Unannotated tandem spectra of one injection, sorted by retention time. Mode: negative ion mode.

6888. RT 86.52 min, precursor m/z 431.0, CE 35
281.1(100) | 412.3(79) | 413.3(70) | 342.2(36) | 415.1(34) | 169.0(33) | 414.2(30) | 230.9(29) | 411.2(26) | 283.3(20) | 385.6(20) | 384.9(19) | 353.4(18) | 372.6(18)

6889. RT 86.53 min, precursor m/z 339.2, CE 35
321.3(100) | 323.3(39) | 182.9(22) | 295.1(7) | 184.0(7) | 322.1(7) | 275.3(5) | 271.3(5) | 311.3(4) | 261.9(3) | 243.9(2) | 297.2(2) | 253.2(2)

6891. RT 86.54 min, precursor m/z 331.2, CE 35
313.2(100) | 295.1(11) | 268.1(9) | 315.5(7) | 289.1(6) | 269.4(6) | 287.2(5) | 284.9(4) | 282.5(3) | 288.0(3) | 223.2(3) | 197.1(3) | 253.3(2) | 234.7(2)

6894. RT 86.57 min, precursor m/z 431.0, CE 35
281.0(100) | 169.0(96) | 413.0(72) | 339.4(40) | 413.6(36) | 375.0(33) | 387.4(23) | 219.2(21) | 415.3(16) | 386.6(16) | 395.1(15) | 397.5(14) | 402.1(14) | 426.1(13)

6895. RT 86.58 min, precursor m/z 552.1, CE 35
456.3(100) | 221.7(62) | 533.8(26) | 203.9(22) | 516.2(21) | 219.9(18) | 455.1(17) | 515.4(13) | 454.1(10) | 534.9(7) | 462.3(7) | 424.5(6) | 429.5(6) | 202.9(5)

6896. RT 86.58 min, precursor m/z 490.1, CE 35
454.2(100) | 444.0(10) | 472.4(7) | 455.3(4) | 463.2(3) | 452.2(3) | 357.3(2) | 432.2(2)

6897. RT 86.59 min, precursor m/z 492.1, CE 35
456.3(100) | 454.2(62) | 455.5(20) | 473.6(11) | 474.5(11) | 457.1(10) | 446.4(10) | 344.8(9) | 404.2(9) | 433.3(8) | 477.3(6) | 447.7(5) | 200.4(5) | 357.3(5)

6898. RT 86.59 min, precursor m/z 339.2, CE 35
321.3(100) | 323.3(24) | 183.0(17) | 295.2(10) | 184.1(4) | 197.1(4) | 311.4(3) | 274.7(3) | 280.9(3) | 245.2(2)

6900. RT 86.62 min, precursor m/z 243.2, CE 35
225.2(100) | 197.2(47) | 227.1(21) | 226.0(20) | 199.1(17) | 92.9(10) | 181.1(10) | 183.3(9) | 229.0(7) | 141.2(6) | 191.1(6) | 207.1(4) | 202.9(3) | 223.3(3)

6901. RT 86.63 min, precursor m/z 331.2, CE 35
313.2(100) | 268.2(14) | 269.2(6) | 285.2(5) | 287.1(5) | 251.2(5) | 157.1(3) | 304.0(3) | 295.1(3) | 297.3(3) | 187.3(3) | 315.4(2) | 300.9(2) | 206.1(2)

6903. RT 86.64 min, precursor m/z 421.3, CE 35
403.3(100) | 357.4(39) | 325.4(28) | 374.9(24) | 339.3(18) | 377.2(17) | 295.1(14) | 383.2(9) | 321.2(9) | 353.4(7) | 285.2(6) | 152.8(5) | 378.0(5) | 281.4(5)

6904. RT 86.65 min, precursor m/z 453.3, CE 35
407.4(100) | 435.1(10) | 200.9(7) | 409.4(6) | 436.2(5) | 418.3(3) | 415.3(2)

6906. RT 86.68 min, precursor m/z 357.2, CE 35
339.2(100) | 341.2(17) | 323.4(11) | 243.2(4) | 313.3(4) | 299.3(4) | 285.2(4) | 315.5(3) | 201.2(3) | 273.2(2) | 297.1(2) | 295.1(2)

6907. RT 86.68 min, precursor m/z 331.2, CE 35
313.3(100) | 268.2(15) | 253.3(14) | 269.3(12) | 251.4(11) | 311.2(7) | 287.2(6) | 315.5(5) | 229.1(4) | 295.1(4) | 285.2(4) | 296.2(3) | 255.3(3) | 316.1(2)

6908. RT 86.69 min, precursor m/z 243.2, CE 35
225.1(100) | 227.2(45) | 225.9(31) | 199.2(28) | 197.1(27) | 181.0(26) | 201.2(8) | 206.9(8) | 215.1(5) | 210.7(5) | 200.1(4) | 229.0(4) | 202.9(4) | 175.2(4)

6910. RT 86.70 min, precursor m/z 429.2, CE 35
411.3(100) | 339.3(64) | 341.3(38) | 393.2(34) | 383.0(33) | 401.5(29) | 385.3(28) | 263.3(20) | 369.2(17) | 343.2(16) | 327.3(14) | 253.4(12) | 355.3(11) | 375.3(11)

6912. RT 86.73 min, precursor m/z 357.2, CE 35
339.3(100) | 341.1(28) | 271.4(13) | 323.4(8) | 225.3(8) | 311.3(8) | 126.7(8) | 243.3(8) | 285.2(7) | 313.5(7) | 283.1(6) | 256.9(5) | 329.4(5) | 266.9(4)

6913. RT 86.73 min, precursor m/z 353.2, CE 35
335.3(100) | 337.3(18) | 259.3(16) | 309.2(3) | 316.0(3) | 241.0(3) | 338.1(3) | 271.3(2) | 311.2(2) | 277.1(2) | 285.3(2) | 283.3(2)

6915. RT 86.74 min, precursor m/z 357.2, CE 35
341.3(100) | 343.2(5) | 342.1(3)

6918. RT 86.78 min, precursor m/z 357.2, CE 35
339.3(100) | 341.2(18) | 285.3(8) | 323.3(7) | 201.1(5) | 299.2(5) | 271.3(4) | 297.4(3) | 229.1(3) | 315.3(2) | 215.1(2) | 263.2(2) | 311.3(2) | 171.1(2)

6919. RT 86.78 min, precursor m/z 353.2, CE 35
335.2(100) | 259.2(26) | 337.4(24) | 309.2(11) | 325.2(5) | 241.2(4) | 317.0(4) | 307.1(4) | 283.2(3) | 336.0(3) | 184.1(3) | 285.2(3) | 311.3(3) | 225.4(2)

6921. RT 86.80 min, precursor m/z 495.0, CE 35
431.1(100) | 458.3(12) | 456.2(9) | 477.4(8) | 457.2(6) | 476.3(5) | 459.3(4) | 449.1(4) | 478.8(4) | 451.4(3) | 450.5(2)

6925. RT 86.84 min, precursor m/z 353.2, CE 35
335.3(100) | 337.3(20) | 259.1(15) | 309.4(8) | 336.5(6) | 316.2(5) | 317.5(4) | 333.4(3) | 184.2(3) | 325.6(3) | 311.2(2) | 285.2(2)

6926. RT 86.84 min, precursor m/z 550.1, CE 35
454.4(100) | 219.9(84) | 514.3(39) | 201.8(22) | 453.8(19) | 504.2(7) | 531.3(6) | 505.3(6) | 503.2(6) | 532.2(5) | 512.2(4) | 526.4(4) | 178.0(4) | 349.7(4)

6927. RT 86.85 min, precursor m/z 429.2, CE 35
411.2(100) | 385.2(87) | 393.0(67) | 339.4(47) | 383.2(47) | 341.2(43) | 415.4(32) | 343.1(29) | 357.4(27) | 372.2(22) | 412.0(22) | 413.2(21) | 369.5(19) | 386.1(18)

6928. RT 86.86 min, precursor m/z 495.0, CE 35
431.1(100) | 456.3(24) | 458.3(23) | 476.5(13) | 457.3(11) | 477.3(5) | 459.3(5) | 451.9(3) | 479.3(3) | 347.3(3)

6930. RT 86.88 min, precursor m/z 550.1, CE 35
454.2(100) | 219.9(54) | 514.2(52) | 532.3(16) | 201.8(11) | 531.4(9) | 496.0(5) | 505.2(5) | 504.3(5) | 487.6(5) | 491.5(5) | 535.0(5) | 511.9(4) | 474.1(4)

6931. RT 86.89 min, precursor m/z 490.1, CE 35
454.3(100) | 471.3(11) | 452.2(7) | 473.2(5) | 443.9(4) | 343.2(4) | 415.7(3)

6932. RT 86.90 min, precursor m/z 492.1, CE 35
456.3(100) | 454.2(35) | 475.4(21) | 455.3(20) | 445.3(18) | 473.4(15) | 447.6(8) | 429.2(7) | 474.3(7) | 477.2(6) | 362.4(5) | 446.4(5) | 345.1(4) | 457.7(4)

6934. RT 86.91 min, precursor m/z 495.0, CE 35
431.1(100) | 456.3(6) | 477.3(6) | 458.4(5) | 457.6(3) | 476.4(3) | 459.4(3)

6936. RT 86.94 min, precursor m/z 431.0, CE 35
281.1(100) | 169.0(71) | 412.5(27) | 413.2(17) | 384.2(10) | 169.9(10) | 231.0(9) | 395.2(8) | 283.1(8) | 385.2(7) | 387.3(7) | 415.4(7) | 386.3(6) | 370.5(6)

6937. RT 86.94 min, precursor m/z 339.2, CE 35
321.3(100) | 323.3(30) | 183.0(11) | 295.2(7) | 183.9(4) | 271.3(3) | 281.2(3) | 268.3(3) | 293.0(3) | 322.1(3)

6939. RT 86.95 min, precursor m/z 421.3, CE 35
403.3(100) | 325.2(41) | 357.4(38) | 375.1(32) | 339.4(28) | 385.0(14) | 321.2(13) | 403.9(10) | 323.2(10) | 134.8(10) | 377.3(9) | 405.4(8) | 363.3(8) | 361.3(7)

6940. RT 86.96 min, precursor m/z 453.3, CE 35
407.4(100) | 435.2(9) | 391.5(4) | 409.4(3) | 308.1(2)

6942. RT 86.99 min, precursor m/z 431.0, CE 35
169.0(100) | 281.1(67) | 413.3(20) | 231.0(19) | 412.2(12) | 431.1(7) | 395.3(5) | 367.2(5) | 371.2(5) | 416.0(4) | 415.1(4) | 339.5(3) | 341.3(3) | 176.1(3)

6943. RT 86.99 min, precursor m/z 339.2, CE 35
321.2(100) | 323.3(20) | 183.0(18) | 322.1(9) | 295.2(8) | 184.0(4) | 303.2(3) | 169.9(2) | 339.3(2)

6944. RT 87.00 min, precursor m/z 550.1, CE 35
454.3(100) | 219.9(82) | 514.3(41) | 532.1(21) | 201.8(16) | 511.7(13) | 505.2(12) | 494.3(8) | 482.1(7) | 503.7(7) | 465.3(6) | 513.4(5) | 493.5(5) | 220.8(5)

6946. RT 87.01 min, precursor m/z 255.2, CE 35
211.2(100) | 237.2(89) | 183.2(16) | 225.3(9) | 82.9(6) | 193.0(5) | 218.9(5) | 217.1(4) | 238.1(3) | 212.1(2) | 171.1(2)

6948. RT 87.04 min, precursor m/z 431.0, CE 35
168.9(100) | 281.1(96) | 412.3(17) | 431.2(11) | 231.0(11) | 395.5(10) | 342.3(9) | 386.7(8) | 385.0(8) | 387.4(8) | 357.4(7) | 403.0(6) | 413.3(6) | 341.3(6)

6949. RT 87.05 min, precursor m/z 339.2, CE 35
321.2(100) | 323.3(30) | 183.0(28) | 295.1(7) | 322.0(6) | 196.9(4) | 303.1(4) | 271.4(4) | 311.2(3) | 268.2(2) | 198.2(2) | 275.5(2)

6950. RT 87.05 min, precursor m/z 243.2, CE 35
225.3(100) | 197.2(83) | 226.0(53) | 181.1(19) | 199.1(18) | 206.9(17) | 200.1(15) | 183.3(14) | 202.8(13) | 195.2(13) | 222.4(12) | 227.0(11) | 92.9(7) | 213.3(7)

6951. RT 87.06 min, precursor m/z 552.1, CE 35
456.3(100) | 221.8(72) | 455.3(34) | 516.3(23) | 219.9(23) | 203.8(18) | 506.3(16) | 514.3(15) | 515.6(13) | 201.8(10) | 454.3(7) | 507.4(7) | 513.5(6) | 220.8(5)

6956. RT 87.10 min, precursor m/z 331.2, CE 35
313.2(100) | 295.3(27) | 287.2(18) | 268.5(17) | 284.9(9) | 261.3(7) | 253.4(7) | 173.3(6) | 234.9(6) | 315.1(5) | 162.9(5) | 285.5(5) | 292.2(5) | 269.4(5)

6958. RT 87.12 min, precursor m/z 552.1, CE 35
456.3(100) | 221.9(90) | 516.2(60) | 455.6(39) | 515.5(35) | 219.9(23) | 514.4(22) | 203.8(17) | 454.1(17) | 496.9(15) | 533.3(14) | 505.9(13) | 534.4(11) | 462.5(11)

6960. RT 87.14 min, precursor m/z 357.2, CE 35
339.3(100) | 341.4(19) | 323.3(10) | 285.3(4) | 299.2(4) | 297.2(3) | 313.1(3) | 231.2(3) | 271.3(3) | 229.2(3) | 257.2(2) | 340.1(2)

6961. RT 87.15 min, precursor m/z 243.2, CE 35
225.2(100) | 197.3(92) | 227.2(22) | 225.9(21) | 199.0(15) | 113.1(11) | 174.7(10) | 82.9(10) | 184.9(9) | 215.1(8) | 75.0(7) | 207.2(7) | 223.2(3) | 98.9(3)

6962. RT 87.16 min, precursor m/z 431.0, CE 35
413.2(100) | 341.4(76) | 281.0(67) | 169.0(65) | 339.5(47) | 407.2(35) | 387.3(26) | 386.2(25) | 394.4(20) | 282.0(20) | 396.1(19) | 359.3(18) | 375.2(17) | 262.9(14)

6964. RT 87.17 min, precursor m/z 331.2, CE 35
313.3(100) | 268.4(12) | 285.2(9) | 267.6(9) | 235.0(8) | 269.4(7) | 287.2(6) | 251.2(5) | 316.2(5) | 295.2(4) | 311.3(3) | 303.0(3) | 274.7(3)

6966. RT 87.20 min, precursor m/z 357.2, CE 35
339.2(100) | 341.3(17) | 323.4(7) | 313.2(7) | 321.9(4) | 297.3(4) | 229.2(3) | 310.9(3) | 241.2(3) | 285.2(2) | 315.4(2) | 340.1(2) | 271.3(2) | 269.1(2)

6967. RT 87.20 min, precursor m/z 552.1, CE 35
456.3(100) | 221.9(62) | 455.2(28) | 514.1(21) | 219.8(17) | 516.3(14) | 220.8(12) | 454.3(11) | 203.9(10) | 507.0(8) | 534.3(7) | 201.7(6) | 515.3(6) | 508.0(4)

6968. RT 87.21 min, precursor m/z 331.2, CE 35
313.1(100) | 268.1(23) | 287.2(19) | 251.3(15) | 295.3(8) | 249.3(6) | 184.1(6) | 252.9(6) | 304.0(5) | 284.9(5) | 263.0(5) | 289.0(5) | 210.9(5) | 269.3(4)

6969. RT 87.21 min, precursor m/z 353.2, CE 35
335.3(100) | 337.3(18) | 259.4(13) | 309.3(10) | 336.4(8) | 325.3(5) | 310.0(4) | 277.4(3) | 183.0(3) | 237.3(3) | 241.2(2)

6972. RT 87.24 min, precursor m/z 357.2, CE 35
339.3(100) | 341.3(13) | 299.3(5) | 185.2(5) | 323.3(4) | 313.2(4) | 215.2(4) | 340.5(3) | 171.1(3) | 297.3(3) | 285.3(3) | 201.2(3) | 243.0(3) | 229.1(2)

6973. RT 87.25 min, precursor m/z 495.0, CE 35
431.1(100) | 456.3(7) | 458.3(4) | 476.2(3) | 449.3(3)

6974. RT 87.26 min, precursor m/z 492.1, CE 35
456.2(100) | 454.3(30) | 455.3(15) | 474.1(15) | 477.1(8) | 438.3(5) | 473.4(5) | 457.5(4) | 445.4(4) | 448.5(3) | 433.7(3) | 377.4(3) | 343.1(2) | 404.3(2)

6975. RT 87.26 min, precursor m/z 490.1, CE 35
454.3(100) | 473.1(11) | 471.6(10) | 455.2(7) | 446.2(6) | 481.9(6) | 421.8(4) | 427.4(4) | 411.2(3) | 432.3(3) | 390.5(3) | 415.2(3) | 375.2(2) | 481.2(2)

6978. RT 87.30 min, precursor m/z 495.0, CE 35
431.0(100) | 456.3(4) | 449.3(3) | 476.5(3) | 458.2(3) | 459.2(2) | 457.1(2)

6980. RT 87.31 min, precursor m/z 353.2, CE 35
335.3(100) | 337.1(18) | 259.2(14) | 325.4(5) | 316.0(5) | 309.2(4) | 317.2(3) | 183.1(3) | 241.3(2) | 311.2(2) | 285.4(2) | 283.1(2) | 223.2(2)

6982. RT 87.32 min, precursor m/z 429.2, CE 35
341.5(100) | 411.3(78) | 339.4(46) | 385.6(43) | 358.4(26) | 357.4(25) | 387.4(20) | 343.4(17) | 383.4(17) | 321.3(16) | 146.9(16) | 413.3(14) | 399.7(13) | 273.9(13)

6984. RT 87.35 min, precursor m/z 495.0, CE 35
431.1(100) | 456.3(23) | 458.3(13) | 457.4(7) | 459.3(4) | 476.1(3) | 450.5(2) | 476.9(2)

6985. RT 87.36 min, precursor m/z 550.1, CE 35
454.2(100) | 219.9(64) | 514.1(36) | 201.9(17) | 532.2(8) | 506.4(6) | 219.3(6) | 512.3(5) | 541.2(4) | 531.4(3) | 503.5(3) | 488.3(3) | 536.1(3) | 519.0(3)

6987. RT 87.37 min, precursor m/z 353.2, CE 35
335.2(100) | 337.3(15) | 259.2(7) | 317.3(7) | 336.2(6) | 307.0(5) | 277.6(5) | 285.5(3) | 243.2(3) | 309.0(3) | 334.2(3) | 315.3(3) | 316.0(2) | 213.2(2)

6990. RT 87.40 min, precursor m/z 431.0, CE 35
281.0(100) | 168.8(89) | 413.1(22) | 387.1(16) | 412.0(14) | 231.0(13) | 282.1(10) | 394.2(9) | 339.0(7) | 397.2(7) | 341.2(5) | 410.1(5) | 384.1(4) | 282.9(4)

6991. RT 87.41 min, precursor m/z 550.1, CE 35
454.3(100) | 219.9(73) | 514.1(62) | 504.0(23) | 201.8(19) | 531.5(11) | 365.1(8) | 479.6(7) | 495.6(6) | 339.0(5) | 215.3(5) | 548.1(4) | 485.9(4) | 512.4(4)

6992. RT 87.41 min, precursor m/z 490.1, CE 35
454.2(100) | 471.3(9) | 472.8(6) | 444.2(5) | 446.1(5) | 443.1(3) | 455.2(3) | 462.4(3) | 397.0(2) | 333.2(2) | 447.5(2)

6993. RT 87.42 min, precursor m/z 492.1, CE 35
456.2(100) | 454.2(40) | 473.4(7) | 445.7(5) | 444.9(4) | 343.4(3) | 464.3(3) | 424.9(2) | 226.5(2) | 416.3(2) | 449.1(2) | 474.6(2)

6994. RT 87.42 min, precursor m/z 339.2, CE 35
321.3(100) | 323.3(47) | 183.0(34) | 295.0(9) | 322.5(8) | 275.5(8) | 311.3(6) | 261.3(4) | 271.3(4) | 281.3(4) | 339.4(4) | 183.9(4) | 198.0(3) | 170.1(3)

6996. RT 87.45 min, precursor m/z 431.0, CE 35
281.0(100) | 168.9(68) | 413.4(16) | 230.9(15) | 412.3(15) | 431.0(7) | 358.5(7) | 391.8(6) | 324.2(5) | 385.0(5) | 387.2(5) | 323.5(4) | 302.0(4) | 372.3(4)

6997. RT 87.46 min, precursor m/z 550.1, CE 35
454.3(100) | 219.9(67) | 514.2(29) | 201.9(16) | 504.2(8) | 531.7(7) | 532.5(6) | 506.3(4) | 503.4(3) | 511.3(3) | 505.0(3) | 166.8(3) | 495.4(2) | 534.9(2)

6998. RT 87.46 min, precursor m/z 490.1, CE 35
454.3(100) | 453.6(10) | 472.2(5) | 455.2(4) | 443.4(3) | 452.2(2)

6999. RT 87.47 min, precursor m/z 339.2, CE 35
321.3(100) | 323.3(39) | 183.0(16) | 295.1(9) | 184.0(6) | 268.2(6) | 322.0(4) | 197.1(4) | 271.3(2) | 296.4(2)

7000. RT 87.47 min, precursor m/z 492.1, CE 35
456.3(100) | 454.2(45) | 455.3(25) | 445.5(5) | 457.2(3) | 474.0(3) | 475.4(2) | 448.0(2) | 449.1(2)

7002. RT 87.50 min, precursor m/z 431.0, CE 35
169.0(100) | 281.1(95) | 413.2(17) | 412.5(9) | 231.0(8) | 363.2(7) | 422.8(7) | 395.3(6) | 385.2(6) | 393.2(5) | 384.1(4) | 182.1(4) | 373.1(4) | 340.2(4)

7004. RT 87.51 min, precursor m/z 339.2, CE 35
321.2(100) | 323.3(27) | 183.0(20) | 295.2(12) | 322.0(5) | 168.9(4) | 275.5(4) | 277.0(3) | 271.2(3) | 184.0(2)

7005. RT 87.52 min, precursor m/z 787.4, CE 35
456.3(100) | 699.4(54) | 750.7(30) | 455.5(25) | 454.3(22) | 741.1(15) | 771.7(14) | 457.3(14) | 416.3(11) | 768.9(11) | 752.0(11) | 700.3(9) | 749.4(8) | 743.4(6)

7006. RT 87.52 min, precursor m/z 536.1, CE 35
500.1(100) | 517.2(70) | 482.1(50) | 499.2(49) | 498.1(49) | 492.2(31) | 420.0(22) | 464.2(22) | 463.6(21) | 518.3(19) | 467.4(16) | 440.2(14) | 350.3(13) | 245.7(13)

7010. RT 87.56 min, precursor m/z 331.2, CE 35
313.2(100) | 268.1(48) | 285.1(26) | 268.9(12) | 295.2(11) | 251.2(10) | 310.2(10) | 287.2(10) | 299.3(8) | 267.2(8) | 241.4(5) | 235.1(5) | 227.2(4) | 263.4(4)

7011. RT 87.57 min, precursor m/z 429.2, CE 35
411.1(100) | 393.1(35) | 339.2(28) | 341.2(26) | 343.0(14) | 412.2(13) | 385.8(13) | 369.2(10) | 367.4(9) | 383.4(9) | 355.4(9) | 394.1(8) | 335.4(8) | 293.2(8)

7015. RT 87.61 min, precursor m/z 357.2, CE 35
339.3(100) | 341.4(15) | 299.5(7) | 185.0(7) | 323.3(7) | 313.2(6) | 297.2(6) | 315.3(5) | 271.2(4) | 311.2(3) | 170.9(3) | 325.2(3) | 231.0(3) | 187.1(3)

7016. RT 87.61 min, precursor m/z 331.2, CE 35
313.2(100) | 268.1(19) | 285.2(11) | 269.1(9) | 251.3(8) | 315.2(5) | 304.0(5) | 259.1(4) | 295.3(4) | 253.3(4) | 287.2(4) | 317.1(3) | 186.9(3) | 313.9(3)

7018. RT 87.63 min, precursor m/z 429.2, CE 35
339.3(100) | 411.2(80) | 341.3(69) | 387.2(31) | 386.1(30) | 369.2(30) | 394.4(28) | 357.5(27) | 367.1(25) | 313.2(22) | 383.1(21) | 412.3(19) | 371.2(19) | 355.7(18)

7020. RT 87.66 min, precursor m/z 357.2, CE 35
339.2(100) | 341.2(13) | 323.3(10) | 285.3(5) | 243.2(5) | 185.2(4) | 271.4(4) | 201.0(4) | 299.2(4) | 187.1(4) | 313.1(3) | 340.1(3) | 321.5(3) | 263.4(3)

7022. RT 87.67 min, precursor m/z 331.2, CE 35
313.2(100) | 251.2(25) | 295.1(11) | 277.3(7) | 197.1(7) | 263.1(6) | 240.3(6) | 243.5(6) | 269.3(6) | 235.0(4) | 261.0(4) | 289.2(4) | 223.1(4) | 287.0(4)

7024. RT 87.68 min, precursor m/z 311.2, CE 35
293.3(100) | 183.0(86) | 249.2(41) | 243.2(34) | 184.1(16) | 267.3(15) | 311.2(14) | 197.1(13) | 247.2(8) | 197.8(7) | 266.5(6) | 275.1(6) | 226.2(4) | 170.1(4)

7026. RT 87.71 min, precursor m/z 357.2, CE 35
339.2(100) | 341.3(24) | 323.3(8) | 297.5(5) | 299.4(5) | 243.1(5) | 187.1(5) | 171.1(5) | 271.2(5) | 257.1(4) | 313.2(4) | 285.2(4) | 215.1(3) | 255.4(3)

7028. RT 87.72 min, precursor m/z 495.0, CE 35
431.1(100) | 456.2(8) | 458.3(7) | 477.5(5) | 476.5(4) | 457.1(4) | 449.3(4) | 479.4(4) | 494.9(3) | 474.2(2)

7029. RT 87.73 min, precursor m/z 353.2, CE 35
335.2(100) | 337.3(18) | 259.2(11) | 295.2(4) | 309.3(3) | 182.9(3) | 241.4(3) | 311.5(2) | 184.1(2) | 285.4(2)

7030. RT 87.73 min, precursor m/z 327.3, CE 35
309.3(100) | 265.3(21) | 283.2(7)

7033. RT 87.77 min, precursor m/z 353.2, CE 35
335.3(100) | 259.4(12) | 336.8(7) | 337.4(5) | 309.2(4) | 284.8(3) | 241.4(2) | 277.3(2)

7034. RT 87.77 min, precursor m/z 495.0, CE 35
431.0(100) | 456.2(7) | 458.3(7) | 459.2(5) | 477.3(5) | 433.2(3) | 476.4(2)

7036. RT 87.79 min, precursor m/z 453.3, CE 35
407.4(100) | 435.1(6) | 201.0(4) | 409.4(3) | 417.4(2) | 393.3(2)

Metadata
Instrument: LTQ-FT (Thermo Fisher Scientific)
Sample: a blank or control run
Dataset: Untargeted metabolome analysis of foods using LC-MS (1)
